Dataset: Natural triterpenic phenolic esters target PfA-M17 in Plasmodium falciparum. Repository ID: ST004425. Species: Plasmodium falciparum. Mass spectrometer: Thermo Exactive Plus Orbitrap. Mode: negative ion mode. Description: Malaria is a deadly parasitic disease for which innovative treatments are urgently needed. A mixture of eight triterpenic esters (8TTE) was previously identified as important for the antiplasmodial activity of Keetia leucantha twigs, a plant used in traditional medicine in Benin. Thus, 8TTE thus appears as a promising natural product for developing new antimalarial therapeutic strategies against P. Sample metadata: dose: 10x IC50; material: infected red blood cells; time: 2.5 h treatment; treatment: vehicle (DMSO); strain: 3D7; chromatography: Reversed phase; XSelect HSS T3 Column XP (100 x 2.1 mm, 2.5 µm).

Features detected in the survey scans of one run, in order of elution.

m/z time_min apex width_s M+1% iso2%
322.002 15.20 5.0e5 5 20 -
286.933 15.21 1.9e6 5 - -
171.066 15.21 1.6e6 6 8 -
747.934 15.21 8.4e5 3 12 -
169.086 15.21 5.7e5 5 11 -
441.918 15.22 8.5e5 9 - -
796.867 15.24 2.5e6 5 12 7
706.872 15.24 2.0e6 6 9 7
982.080 15.24 8.4e5 4 23 9
302.232 15.24 8.1e5 9 16 -
287.196 15.24 7.0e5 9 - -
272.937 15.24 4.8e5 6 - -
264.958 15.25 3.6e6 6 3 -
184.985 15.25 2.0e6 6 - -
290.947 15.25 2.0e6 6 - -
241.318 15.25 1.8e6 7 - -
265.069 15.25 1.1e6 3 - -
264.981 15.25 1.0e6 3 - -
264.932 15.25 8.7e5 6 - -
264.962 15.25 7.8e5 6 - -
264.966 15.25 7.4e5 5 - -
246.940 15.25 6.7e5 7 - -
547.731 15.25 5.1e5 7 15 -
289.950 15.25 4.8e5 6 - -
176.935 15.25 4.5e5 7 - -
264.941 15.26 1.6e6 6 - -
264.909 15.26 6.8e5 5 - -
264.997 15.26 6.6e5 5 - -
264.937 15.26 6.6e5 6 - -
278.966 15.26 4.6e5 9 - -
552.891 15.27 1.1e6 7 - -
264.834 15.27 9.3e5 2 - -
144.066 15.27 9.2e5 9 - -
265.071 15.27 7.1e5 4 - -
203.092 15.27 7.1e5 9 18 -
732.118 15.28 1.5e6 7 - -
442.918 15.28 6.5e5 9 - -
265.009 15.28 5.4e5 7 - -
362.927 15.28 4.5e5 9 - -
142.087 15.28 4.4e5 9 - -
157.086 15.29 4.5e6 10 - -
145.086 15.29 3.6e6 10 - -
191.019 15.30 3.0e6 26 - -
286.933 15.30 2.1e6 6 - -
250.120 15.30 6.5e5 10 - -
264.929 15.30 4.4e5 3 - -
284.222 15.31 3.3e6 6 19 -
191.092 15.31 2.5e6 15 - -
159.065 15.31 2.5e6 8 - -
155.071 15.31 2.4e6 14 - -
142.123 15.31 9.5e5 13 14 -
173.008 15.31 9.1e5 16 - -
200.128 15.31 7.2e5 8 - -
787.939 15.31 5.4e5 3 15 -
388.943 15.32 2.0e6 5 6 -
172.097 15.32 1.3e6 9 8 -
141.016 15.32 1.0e6 15 - -
300.217 15.32 9.5e5 6 17 -
162.982 15.32 8.1e5 6 - -
256.227 15.32 5.7e5 14 - -
748.917 15.34 9.8e5 3 13 -
260.487 15.34 8.0e5 5 - -
442.015 15.35 3.9e6 6 11 2
156.945 15.35 2.1e6 17 - -
141.091 15.35 7.6e5 15 10 -
697.945 15.35 7.5e5 6 14 -
274.165 15.36 3.3e6 11 16 -
244.154 15.37 3.9e6 3 12 -
658.923 15.37 2.7e6 5 11 6
400.943 15.37 2.4e6 5 9 3
282.147 15.37 2.4e6 3 - -
240.976 15.37 2.1e6 5 5 -
504.941 15.37 1.0e6 5 - -
199.968 15.37 7.2e5 5 - -
418.954 15.37 4.6e5 6 - -
303.191 15.40 2.2e6 13 18 -
266.115 15.40 7.7e5 7 14 34
482.945 15.40 5.3e5 6 - -
226.144 15.41 2.0e6 4 - -
290.160 15.41 9.3e5 7 13 -
182.118 15.41 4.7e5 6 - -
279.147 15.42 5.6e5 9 14 33
989.953 15.42 5.5e5 4 31 -
262.120 15.42 6.6e5 7 11 33
158.118 15.43 7.9e5 6 - -
286.165 15.44 1.6e6 10 17 -
847.464 15.44 5.7e5 5 22 -
681.949 15.45 4.7e6 6 12 4
126.499 15.45 4.7e5 6 - -
226.144 15.46 2.7e6 5 13 -
171.066 15.46 1.2e6 6 10 -
252.991 15.46 5.4e5 6 - -
306.191 15.47 3.6e6 7 - -
238.071 15.47 6.8e5 5 14 -
200.092 15.49 1.2e6 4 9 -
366.927 15.49 7.6e5 7 - -
289.164 15.50 2.2e6 9 15 -
391.308 15.50 7.2e5 11 26 35
307.194 15.50 5.5e5 7 - -
401.014 15.50 4.6e5 7 13 -
229.143 15.50 4.5e5 12 - -
420.259 15.51 1.2e6 10 23 -
300.180 15.51 5.3e5 7 16 -
415.353 15.52 1.9e6 21 24 3
501.334 15.52 1.4e6 4 25 -
406.279 15.52 1.2e6 7 24 -
392.264 15.52 9.0e5 9 19 -
350.217 15.52 6.5e5 6 16 -
617.582 15.52 5.2e5 6 46 -
883.157 15.53 2.4e6 4 29 9
533.415 15.53 1.9e6 4 31 -
527.968 15.53 1.3e6 11 10 -
430.119 15.53 1.1e6 8 15 -
428.130 15.53 7.2e5 7 45 -
402.248 15.53 6.8e5 10 22 -
461.358 15.53 4.4e5 9 30 -
411.394 15.54 6.3e5 8 - -
528.234 15.54 5.1e5 6 57 -
404.264 15.58 4.6e6 6 23 2
397.306 15.58 2.2e6 13 23 3
386.253 15.59 1.2e6 6 23 -
325.600 15.59 1.2e6 6 32 -
652.208 15.59 8.8e5 5 28 6
332.207 15.59 8.2e5 6 20 -
316.212 15.59 5.8e5 18 22 -
357.275 15.59 4.9e5 23 23 -
300.253 15.60 1.9e6 8 20 -
345.238 15.60 1.1e6 22 18 -
427.122 15.62 1.2e6 6 41 -
413.125 15.62 4.4e5 6 45 -
296.185 15.65 2.3e6 6 18 -
254.066 15.67 8.6e5 5 14 -
383.290 15.68 4.5e5 16 24 -
298.237 15.69 4.0e6 8 20 2
288.144 15.69 8.0e5 7 13 -
258.134 15.69 6.4e5 6 14 -
533.415 15.74 1.2e6 9 32 6
395.290 15.77 1.4e6 11 24 -
334.222 15.77 4.6e5 24 17 -
577.769 15.79 6.9e5 6 54 -
256.227 15.82 3.4e6 7 16 1
343.259 15.82 2.2e6 9 19 2
271.202 15.82 1.4e6 7 16 -
318.245 15.82 5.1e5 7 15 -
503.405 15.82 4.4e5 6 31 -
420.259 15.84 9.8e5 11 23 -
401.337 15.86 1.1e6 22 24 4
385.306 15.86 5.0e5 13 22 -
509.745 15.86 4.7e5 6 52 -
272.222 15.87 2.1e6 7 16 -
433.290 15.97 4.9e5 8 24 -
629.654 15.97 1.2e6 7 68 -
355.259 16.01 1.1e6 8 20 -
260.186 16.01 7.9e5 18 15 -
270.207 16.02 3.7e6 8 16 1
359.254 16.02 2.3e6 9 20 -
286.165 16.02 1.1e6 9 15 -
457.327 16.02 6.0e5 6 24 -
386.254 16.02 5.1e5 8 23 -
356.207 16.03 1.0e6 8 18 -
535.083 16.05 1.4e6 6 42 -
532.185 16.06 7.8e5 6 54 -
300.217 16.07 1.1e6 11 19 -
304.175 16.07 4.5e5 10 16 -
268.227 16.08 1.3e6 8 17 -
254.212 16.08 1.3e6 6 16 -
449.286 16.08 5.4e5 6 23 -
274.165 16.10 3.7e6 18 15 1
374.254 16.15 8.2e5 9 20 5
388.269 16.16 1.1e6 9 22 3
261.133 16.17 2.4e6 7 14 -
264.243 16.17 7.3e5 13 18 -
319.211 16.19 4.4e6 5 17 1
327.197 16.19 6.6e5 5 18 -
389.301 16.21 7.3e5 8 24 -
273.181 16.22 9.4e5 8 14 -
256.227 16.23 1.1e6 8 17 -
432.259 16.24 1.1e6 6 22 3
517.420 16.25 1.2e6 11 30 5
314.196 16.26 1.7e6 8 18 -
272.149 16.26 5.0e5 9 14 -
808.115 16.28 1.1e6 6 26 6
403.554 16.28 9.7e5 6 27 -
372.238 16.29 5.8e5 6 20 -
393.288 16.32 7.6e5 13 20 27
351.264 16.32 7.3e5 8 23 -
296.185 16.34 7.8e5 8 17 -
290.196 16.36 9.4e5 15 15 -
404.264 16.37 2.2e6 11 22 -
357.311 16.38 4.1e6 15 21 -
533.415 16.38 1.4e6 8 28 5
448.290 16.38 5.0e5 6 21 -
431.275 16.38 1.1e6 5 24 -
476.369 16.39 2.7e6 8 27 4
392.264 16.39 4.4e5 12 29 -
282.147 16.41 3.7e6 10 14 32
343.259 16.41 2.2e6 13 20 2
350.217 16.41 7.8e5 10 18 -
501.334 16.41 7.3e5 6 25 7
383.290 16.41 4.8e5 34 24 -
306.191 16.42 1.0e6 9 14 -
505.348 16.42 9.9e5 5 27 4
515.405 16.42 8.8e5 8 30 6
401.337 16.42 6.8e5 17 28 -
355.295 16.42 6.2e5 13 - -
402.248 16.42 5.6e5 12 22 -
415.316 16.42 4.7e5 30 25 -
258.170 16.43 3.2e6 8 14 -
268.227 16.43 3.0e6 7 18 -
359.124 16.43 6.4e5 6 19 -
287.197 16.46 4.4e6 9 15 1
270.243 16.46 1.7e6 8 18 -
387.285 16.46 1.0e6 10 21 -
461.286 16.46 7.6e5 6 23 -
401.264 16.46 7.3e5 7 20 -
315.228 16.46 4.7e5 14 - -
634.318 16.49 2.4e6 8 32 6
263.152 16.49 6.0e5 12 16 33
302.160 16.52 5.0e5 9 15 -
447.306 16.53 1.1e6 7 23 3
270.170 16.53 6.4e5 9 16 -
296.222 16.54 5.6e5 8 18 -
285.254 16.55 7.8e5 13 17 -
295.142 16.55 4.8e5 13 12 -
274.165 16.57 3.1e6 8 - -
628.646 16.58 2.3e6 9 64 -
259.165 16.58 1.7e6 11 14 -
345.275 16.58 6.8e5 15 - -
279.207 16.61 4.6e5 8 19 -
314.196 16.63 1.9e6 8 17 -
344.243 16.64 4.6e5 10 20 -
459.306 16.65 2.8e6 6 25 4
266.175 16.65 5.7e5 8 16 -
440.312 16.66 6.1e5 6 25 -
425.264 16.67 6.0e5 5 25 -
513.389 16.70 5.0e5 6 29 -
272.186 16.72 9.1e5 13 15 -
547.431 16.73 3.1e6 9 32 5
302.196 16.73 8.8e5 18 15 -
528.436 16.73 8.3e5 8 - -
513.425 16.73 4.4e5 7 29 -
362.271 16.73 4.4e5 9 18 -
289.165 16.74 1.1e6 15 16 -
892.402 16.75 1.0e6 7 44 12
545.415 16.75 7.9e5 6 30 -
445.698 16.76 2.7e6 7 46 -
432.179 16.77 1.3e6 6 18 5
286.202 16.80 6.1e5 9 16 -
294.111 16.81 4.6e5 6 14 29
278.175 16.82 9.8e5 8 18 -
258.134 16.82 6.4e5 9 15 -
260.186 16.84 4.7e5 9 - -
332.260 16.85 7.5e5 7 15 -
559.394 16.87 7.3e5 10 33 6
533.415 16.87 5.8e5 7 31 -
405.281 16.88 4.8e5 16 - -
300.244 16.88 4.5e5 5 18 -
401.337 16.89 7.4e5 11 27 -
601.514 16.92 2.4e6 6 37 7
286.165 16.92 1.3e6 9 16 -
527.405 16.92 4.7e5 6 29 -
261.133 16.93 2.2e6 9 14 -
445.363 16.93 5.2e5 9 30 -
314.269 16.94 5.7e5 9 19 -
459.379 16.96 3.0e6 7 27 4
544.431 16.96 6.5e5 7 32 6
250.180 16.98 5.4e5 8 19 -
303.191 16.98 4.6e5 16 17 -
284.186 16.99 2.0e6 8 16 -
529.420 17.01 3.1e6 8 30 6
387.285 17.04 1.5e6 9 22 -
515.404 17.04 6.0e5 9 25 -
264.136 17.06 1.1e6 15 12 34
388.269 17.06 4.9e5 11 24 -
499.410 17.07 4.5e6 8 30 4
429.368 17.07 4.4e6 14 26 4
252.196 17.07 8.2e5 7 17 -
316.211 17.08 2.3e6 11 18 -
397.305 17.09 3.3e6 12 24 2
332.260 17.10 1.4e6 14 - -
284.258 17.10 8.0e5 5 19 -
258.134 17.12 3.7e6 6 13 -
513.389 17.12 3.0e6 9 33 5
487.301 17.12 6.9e5 7 27 -
443.347 17.13 1.6e6 9 26 3
531.399 17.13 5.9e5 10 34 -
457.327 17.13 5.2e5 13 27 -
318.191 17.14 6.0e5 9 16 9
359.290 17.15 3.4e6 10 22 -
299.269 17.15 1.8e6 10 19 -
497.394 17.20 1.1e6 7 29 -
483.415 17.21 1.2e6 6 30 4
262.165 17.21 5.1e5 6 13 23
300.217 17.22 6.6e5 9 18 -
423.321 17.22 5.7e5 7 29 -
477.368 17.23 5.0e5 6 27 -
493.363 17.24 5.2e5 8 32 -
302.159 17.25 9.6e5 7 15 -
340.248 17.25 5.6e5 7 23 -
256.155 17.27 1.8e6 8 15 -
353.280 17.27 1.7e6 6 21 -
270.207 17.27 8.8e5 11 16 -
335.210 17.28 9.9e5 9 18 32
299.233 17.28 6.2e5 16 19 -
330.227 17.29 5.0e5 22 18 -
375.277 17.31 5.3e5 22 22 30
420.285 17.32 6.3e5 7 25 -
427.280 17.33 7.5e5 6 21 7
441.295 17.34 2.6e6 7 24 3
512.368 17.34 2.1e6 7 31 5
425.301 17.34 8.2e5 9 25 -
371.254 17.34 5.9e5 8 - -
425.264 17.34 2.1e6 5 24 3
552.436 17.34 1.5e6 7 33 5
529.011 17.34 8.4e5 5 19 -
545.342 17.36 3.3e6 5 29 5
399.321 17.36 2.8e6 12 24 3
332.207 17.36 2.5e6 7 18 -
459.306 17.36 1.2e6 7 23 -
368.183 17.36 7.7e5 8 17 33
339.300 17.36 6.6e5 14 22 -
491.311 17.38 8.2e5 5 38 7
627.638 17.39 7.5e5 6 78 -
278.175 17.40 1.7e6 7 19 -
338.196 17.40 1.3e6 7 21 -
260.149 17.41 1.4e6 6 14 -
422.301 17.41 9.0e5 6 26 -
353.280 17.43 3.6e6 6 21 2
296.185 17.45 1.4e6 7 18 -
401.337 17.46 1.0e6 13 26 -
428.311 17.49 7.5e5 9 27 -
314.196 17.50 2.5e6 7 18 -
284.258 17.50 1.2e6 8 19 -
266.212 17.51 7.3e5 6 18 -
274.201 17.52 3.2e6 8 15 -
485.431 17.52 9.1e5 5 30 -
457.400 17.52 6.1e5 8 28 -
355.223 17.52 4.6e5 14 21 -
332.260 17.53 2.1e6 7 19 3
429.368 17.53 1.2e6 7 26 -
356.207 17.53 5.6e5 8 19 -
331.264 17.53 5.1e5 6 12 80
499.410 17.54 4.2e6 5 30 5
517.420 17.54 4.6e5 7 27 -
284.186 17.56 3.5e6 6 17 -
316.211 17.56 2.5e6 9 18 -
369.274 17.56 6.1e5 8 20 -
310.238 17.56 4.9e5 6 21 -
282.243 17.59 1.8e6 6 19 -
385.306 17.61 1.8e6 10 22 -
383.290 17.62 8.3e5 11 25 -
529.420 17.62 6.8e5 5 28 -
302.160 17.62 5.5e5 8 - -
547.431 17.62 5.0e5 5 33 -
600.494 17.62 4.5e5 5 34 -
543.400 17.63 1.3e6 4 30 -
270.207 17.63 1.1e6 11 16 -
601.514 17.63 4.5e5 4 36 -
516.389 17.64 5.3e5 5 27 -
458.274 17.64 4.7e5 6 27 -
278.115 17.65 6.2e5 7 14 34
527.404 17.67 3.9e6 5 31 5
526.384 17.67 2.1e6 8 - -
459.306 17.67 1.7e6 7 24 -
439.280 17.67 1.6e6 6 24 -
441.332 17.67 1.4e6 7 26 -
566.452 17.67 1.1e6 8 37 -
442.280 17.67 9.5e5 5 26 -
253.155 17.67 7.3e5 6 12 -
452.312 17.67 6.3e5 6 41 22
483.306 17.67 5.0e5 14 25 -
436.317 17.68 1.2e6 7 25 -
522.353 17.68 8.3e5 5 33 -
454.326 17.68 5.9e5 7 25 -
540.363 17.69 5.3e5 6 33 -
385.270 17.70 2.3e6 8 23 -
457.326 17.70 2.1e6 6 29 4
288.162 17.70 2.1e6 6 - -
475.277 17.70 1.8e6 6 24 -
308.147 17.70 1.5e6 7 14 -
469.326 17.70 9.2e5 7 26 21
525.353 17.70 9.1e5 10 26 -
636.493 17.70 7.6e5 6 39 -
425.301 17.70 6.9e5 6 32 -
262.120 17.70 6.9e5 6 12 32
527.389 17.70 6.6e5 8 14 -
386.254 17.70 6.2e5 8 25 -
467.311 17.70 6.1e5 6 25 -
559.358 17.70 5.4e5 8 29 -
358.259 17.70 5.3e5 6 17 -
413.350 17.70 5.1e5 6 - -
402.248 17.70 4.9e5 12 23 -
287.165 17.70 4.7e5 6 - -
473.321 17.71 3.7e6 8 26 4
350.919 17.71 2.3e6 166 - -
351.264 17.71 1.5e6 6 21 -
424.089 17.71 9.9e5 7 16 -
331.172 17.71 9.3e5 7 11 -
400.233 17.71 7.2e5 8 22 -
580.431 17.71 7.1e5 5 34 -
